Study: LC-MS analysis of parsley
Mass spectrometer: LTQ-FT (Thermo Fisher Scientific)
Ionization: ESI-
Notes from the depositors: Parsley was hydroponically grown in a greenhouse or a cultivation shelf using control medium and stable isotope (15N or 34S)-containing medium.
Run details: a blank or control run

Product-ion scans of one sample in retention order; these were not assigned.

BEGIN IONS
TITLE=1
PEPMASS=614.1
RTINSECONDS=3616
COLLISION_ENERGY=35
221.4 18
227.7 27
293.2 13
323.1 15
355.3 28
446.5 42
472.9 17
492.3 9
524.0 14
539.9 29
550.9 9
567.9 91
570.6 12
578.1 37
595.8 100
597.0 27
604.0 25
605.4 43
606.0 32
END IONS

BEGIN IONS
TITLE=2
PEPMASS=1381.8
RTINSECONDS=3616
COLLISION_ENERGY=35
1345.0 43
1352.7 100
END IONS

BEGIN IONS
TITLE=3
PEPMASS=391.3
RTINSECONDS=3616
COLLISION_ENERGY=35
143.1 3
153.3 4
209.1 6
219.3 6
223.3 6
244.9 3
276.4 5
283.1 3
285.2 3
288.8 4
295.2 3
309.5 4
313.2 4
317.1 9
323.0 5
327.4 35
337.5 4
345.0 100
345.7 13
346.9 29
348.8 12
353.4 5
355.2 10
356.2 26
357.5 9
359.2 4
364.2 4
371.9 4
373.1 39
374.0 3
375.5 3
391.3 7
END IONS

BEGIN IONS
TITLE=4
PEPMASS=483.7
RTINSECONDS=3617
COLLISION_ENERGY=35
199.9 4
219.7 4
252.2 4
285.1 5
293.0 10
326.1 4
336.2 5
341.4 5
354.0 4
369.4 6
381.9 5
386.2 4
387.2 8
388.0 6
392.3 6
394.3 5
395.0 5
401.3 10
416.2 14
437.4 10
438.3 28
440.6 6
443.2 6
444.9 5
446.0 7
448.2 100
455.0 4
465.1 23
466.0 20
469.1 10
474.1 5
481.1 12
END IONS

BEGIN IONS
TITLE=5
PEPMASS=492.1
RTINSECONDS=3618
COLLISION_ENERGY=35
407.1 12
445.4 37
446.3 9
454.3 45
455.2 28
456.3 100
END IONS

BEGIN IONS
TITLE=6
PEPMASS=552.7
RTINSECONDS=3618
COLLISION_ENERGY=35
169.0 3
204.0 3
221.9 48
222.9 7
455.2 6
456.4 100
495.0 5
506.6 18
507.8 9
508.5 3
514.3 8
516.2 22
534.9 16
END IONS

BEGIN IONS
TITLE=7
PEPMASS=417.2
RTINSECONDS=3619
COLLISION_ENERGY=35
142.8 4
261.2 13
313.5 8
318.5 4
323.2 6
335.6 9
345.4 17
349.1 7
353.3 61
371.2 100
372.2 5
373.5 27
376.2 7
381.6 25
382.4 7
383.2 4
390.9 7
399.1 43
399.9 11
401.3 8
408.3 8
END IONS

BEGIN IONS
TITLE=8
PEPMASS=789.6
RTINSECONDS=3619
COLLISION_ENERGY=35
330.3 45
487.7 16
656.5 23
728.0 12
743.4 44
759.5 20
766.8 22
771.3 100
779.9 15
788.0 24
789.6 12
END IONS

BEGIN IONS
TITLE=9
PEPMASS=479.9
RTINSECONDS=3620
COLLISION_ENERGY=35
164.8 24
202.2 5
221.9 4
281.3 18
379.4 4
383.9 14
393.1 53
407.2 18
411.9 27
417.6 24
419.1 14
433.1 100
434.2 54
435.4 6
436.7 12
441.3 8
442.6 9
443.3 29
444.2 18
452.3 12
461.3 39
462.4 22
479.9 9
END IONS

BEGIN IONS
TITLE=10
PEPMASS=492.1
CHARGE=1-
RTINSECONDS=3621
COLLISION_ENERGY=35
396.1 5
407.0 4
445.4 28
446.3 18
454.3 42
455.3 25
456.3 100
474.2 4
483.5 11
END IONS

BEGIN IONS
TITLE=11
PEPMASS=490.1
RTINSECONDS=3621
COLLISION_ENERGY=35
443.7 5
452.3 6
454.3 100
471.7 3
END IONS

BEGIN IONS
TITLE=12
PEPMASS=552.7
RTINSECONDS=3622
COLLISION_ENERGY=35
204.0 4
220.0 11
221.8 57
232.9 3
394.8 5
419.5 7
454.1 20
456.3 100
457.1 20
470.6 4
471.6 6
490.4 7
502.2 4
506.0 5
506.9 4
508.0 5
514.5 7
516.1 42
517.1 7
534.7 13
535.6 9
542.7 8
END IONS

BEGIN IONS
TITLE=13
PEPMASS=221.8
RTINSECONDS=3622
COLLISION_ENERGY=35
177.2 3
178.1 14
203.7 100
204.9 16
221.8 5
END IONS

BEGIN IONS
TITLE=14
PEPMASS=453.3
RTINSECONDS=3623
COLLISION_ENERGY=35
200.9 5
358.2 3
385.1 5
386.0 7
391.3 5
407.3 100
415.3 5
418.2 4
435.0 16
435.9 8
END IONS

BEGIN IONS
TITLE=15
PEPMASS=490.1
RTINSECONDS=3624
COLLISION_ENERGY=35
443.7 6
445.7 4
454.3 100
END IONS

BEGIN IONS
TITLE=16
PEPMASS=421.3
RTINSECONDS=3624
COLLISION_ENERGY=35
181.0 6
227.1 4
325.4 23
335.0 6
339.5 5
341.5 12
343.6 9
357.3 55
362.8 3
364.0 9
375.2 100
376.1 15
377.0 15
377.7 3
378.4 3
385.1 8
386.4 6
403.2 33
404.1 4
406.2 4
END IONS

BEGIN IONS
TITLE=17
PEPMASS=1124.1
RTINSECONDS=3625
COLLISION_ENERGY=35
793.6 7
971.9 16
1027.8 50
1096.3 16
1106.2 100
END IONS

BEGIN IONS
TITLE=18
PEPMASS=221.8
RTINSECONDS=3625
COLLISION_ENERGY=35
177.0 6
178.0 13
202.4 5
203.9 100
204.7 15
221.9 19
END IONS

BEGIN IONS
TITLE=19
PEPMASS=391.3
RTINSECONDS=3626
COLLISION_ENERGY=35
164.3 3
187.0 5
208.1 7
285.2 4
295.2 8
301.1 4
302.7 5
311.3 6
317.1 4
323.0 8
327.3 27
345.2 100
346.2 6
347.1 8
356.2 6
372.9 16
374.1 6
375.7 4
END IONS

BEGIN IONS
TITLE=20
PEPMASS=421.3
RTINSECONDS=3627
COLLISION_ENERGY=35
173.2 4
199.4 5
241.3 11
261.4 8
271.1 6
275.0 10
277.0 4
293.1 3
325.4 46
331.7 6
335.3 3
339.4 27
341.4 4
343.2 6
346.7 4
357.4 100
359.0 7
363.7 5
375.2 62
376.2 4
377.6 20
378.9 3
381.2 10
383.2 6
385.2 20
386.1 15
391.1 4
403.2 28
END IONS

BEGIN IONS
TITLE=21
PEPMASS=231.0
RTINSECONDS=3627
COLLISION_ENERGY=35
139.0 15
151.1 82
158.6 4
160.0 11
161.2 4
169.2 16
171.3 47
180.8 37
184.9 94
187.0 51
189.1 8
190.5 31
194.9 5
203.1 34
205.1 15
211.1 28
213.2 100
215.4 34
END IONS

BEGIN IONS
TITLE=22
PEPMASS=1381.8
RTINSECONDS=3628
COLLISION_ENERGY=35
1326.1 100
END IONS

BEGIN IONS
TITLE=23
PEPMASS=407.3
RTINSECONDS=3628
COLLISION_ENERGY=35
211.2 4
292.9 21
311.0 100
312.2 9
327.2 4
339.2 5
343.2 12
360.7 22
361.4 23
370.0 4
371.0 7
371.9 5
389.3 58
390.1 4
398.2 3
END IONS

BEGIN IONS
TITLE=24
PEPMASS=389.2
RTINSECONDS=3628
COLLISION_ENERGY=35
213.1 6
217.4 4
249.4 4
261.0 5
275.3 14
281.4 3
293.1 9
294.0 5
299.2 8
303.2 9
315.5 4
321.2 3
325.6 6
329.1 8
331.0 12
343.1 40
345.1 5
346.1 6
351.2 4
352.0 5
353.2 20
354.4 5
355.5 4
371.2 100
373.4 12
END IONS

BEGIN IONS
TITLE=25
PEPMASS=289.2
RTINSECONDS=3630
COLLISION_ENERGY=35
271.2 100
END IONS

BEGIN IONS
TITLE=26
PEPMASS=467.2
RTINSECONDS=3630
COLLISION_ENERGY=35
221.0 6
247.2 11
253.2 5
281.1 9
294.0 4
299.0 5
309.6 12
320.7 32
330.3 10
337.2 6
353.1 8
369.0 6
370.3 6
371.0 48
377.1 25
379.2 24
399.3 34
403.2 22
407.1 34
409.0 48
420.9 74
421.5 56
422.2 6
423.2 35
429.3 35
431.3 54
432.2 6
440.0 6
449.3 100
458.0 10
END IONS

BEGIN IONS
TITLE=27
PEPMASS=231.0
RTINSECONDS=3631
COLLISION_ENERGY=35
143.0 17
171.0 18
174.9 13
180.9 10
183.1 3
184.9 64
187.0 33
190.0 15
191.1 22
195.2 7
203.2 26
210.9 3
212.9 100
214.9 13
END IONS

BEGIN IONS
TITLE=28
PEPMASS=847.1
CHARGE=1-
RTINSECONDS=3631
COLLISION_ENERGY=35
664.8 25
684.2 21
730.5 26
742.5 15
743.4 22
765.5 32
767.0 11
796.1 18
800.9 100
802.0 50
825.5 25
828.7 41
829.7 42
847.4 35
END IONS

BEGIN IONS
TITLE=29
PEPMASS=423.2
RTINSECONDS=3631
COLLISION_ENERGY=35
281.1 10
289.1 10
309.3 12
325.4 4
327.3 15
341.4 6
344.1 11
351.2 8
354.9 9
359.6 21
364.3 34
377.1 100
385.3 12
386.4 18
387.3 31
388.0 16
388.6 7
394.8 9
395.4 5
405.1 67
406.7 17
END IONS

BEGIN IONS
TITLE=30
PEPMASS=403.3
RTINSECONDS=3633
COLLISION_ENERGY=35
216.9 3
219.0 5
283.3 4
303.2 5
307.0 15
311.1 10
323.1 11
335.2 6
339.3 41
357.2 100
357.9 6
359.1 7
364.9 3
367.3 4
368.1 4
374.8 4
385.3 43
END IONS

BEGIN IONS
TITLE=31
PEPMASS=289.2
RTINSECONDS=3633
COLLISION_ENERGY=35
271.2 100
END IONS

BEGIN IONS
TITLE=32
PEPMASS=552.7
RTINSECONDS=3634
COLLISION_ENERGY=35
203.9 29
219.9 5
221.9 96
319.2 7
357.0 10
367.4 4
426.7 9
449.1 8
456.2 100
461.1 4
467.9 19
503.9 10
506.4 13
507.2 11
508.5 5
515.6 13
516.3 24
517.2 9
525.3 11
534.6 31
535.4 5
END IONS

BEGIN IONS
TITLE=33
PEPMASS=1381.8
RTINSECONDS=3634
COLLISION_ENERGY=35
1299.6 25
1372.2 100
END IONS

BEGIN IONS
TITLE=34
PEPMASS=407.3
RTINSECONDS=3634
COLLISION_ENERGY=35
193.1 3
293.0 19
309.1 4
310.9 100
311.9 19
329.1 3
343.4 17
359.3 3
361.3 36
371.2 3
372.3 9
389.0 63
389.9 11
END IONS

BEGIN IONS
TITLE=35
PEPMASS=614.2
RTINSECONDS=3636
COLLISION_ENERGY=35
265.3 27
321.2 12
328.3 43
344.6 9
372.4 14
417.4 17
425.0 6
450.6 25
511.7 13
513.2 5
522.4 30
528.3 47
529.6 25
532.6 10
542.8 14
545.2 28
546.0 53
546.8 14
551.2 14
556.7 54
557.6 20
567.8 100
568.5 11
569.3 11
570.4 26
578.1 16
584.6 14
590.9 22
595.7 54
596.7 89
606.0 15
END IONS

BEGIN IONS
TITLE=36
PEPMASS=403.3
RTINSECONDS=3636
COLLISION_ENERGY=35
143.1 4
215.2 5
245.3 8
257.1 4
289.4 12
291.1 5
307.1 4
311.0 5
323.0 4
339.3 46
340.1 4
341.4 3
357.2 100
359.3 16
360.2 7
365.4 12
367.3 5
368.1 11
371.0 3
384.4 4
385.2 50
397.3 4
END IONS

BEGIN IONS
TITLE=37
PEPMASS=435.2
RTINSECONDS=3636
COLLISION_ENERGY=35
243.1 16
245.8 7
260.8 4
300.3 20
301.0 12
305.2 61
318.1 11
321.4 11
335.1 15
339.0 19
346.4 6
353.6 37
361.0 8
363.3 75
367.2 56
371.3 35
372.3 9
373.5 10
379.3 28
389.2 100
390.9 13
398.1 11
400.2 55
415.2 6
416.8 78
417.9 33
420.6 16
425.5 23
END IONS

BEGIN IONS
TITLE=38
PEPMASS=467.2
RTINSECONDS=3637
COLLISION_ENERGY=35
162.8 4
211.1 6
237.4 6
279.1 23
321.3 3
341.2 4
348.8 9
355.4 6
371.2 29
376.8 4
379.0 3
385.0 5
399.5 5
403.2 15
420.7 15
421.4 48
422.1 4
423.6 19
431.0 10
432.3 3
449.4 100
450.4 11
458.3 31
END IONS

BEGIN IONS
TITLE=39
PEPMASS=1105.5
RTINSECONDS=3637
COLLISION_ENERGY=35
744.3 73
1086.2 100
1087.5 10
1105.6 38
END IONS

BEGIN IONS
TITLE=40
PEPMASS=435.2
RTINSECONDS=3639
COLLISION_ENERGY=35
168.9 5
215.2 14
227.1 6
234.1 5
243.4 9
261.5 5
276.9 17
279.3 11
281.0 7
305.1 7
311.2 12
322.0 31
332.1 16
339.2 93
348.1 13
353.0 43
364.4 8
367.8 9
371.4 18
387.4 21
389.2 100
390.7 9
392.1 16
395.1 14
398.9 9
399.6 28
400.2 27
416.8 95
417.8 15
418.5 55
421.0 21
426.1 11
END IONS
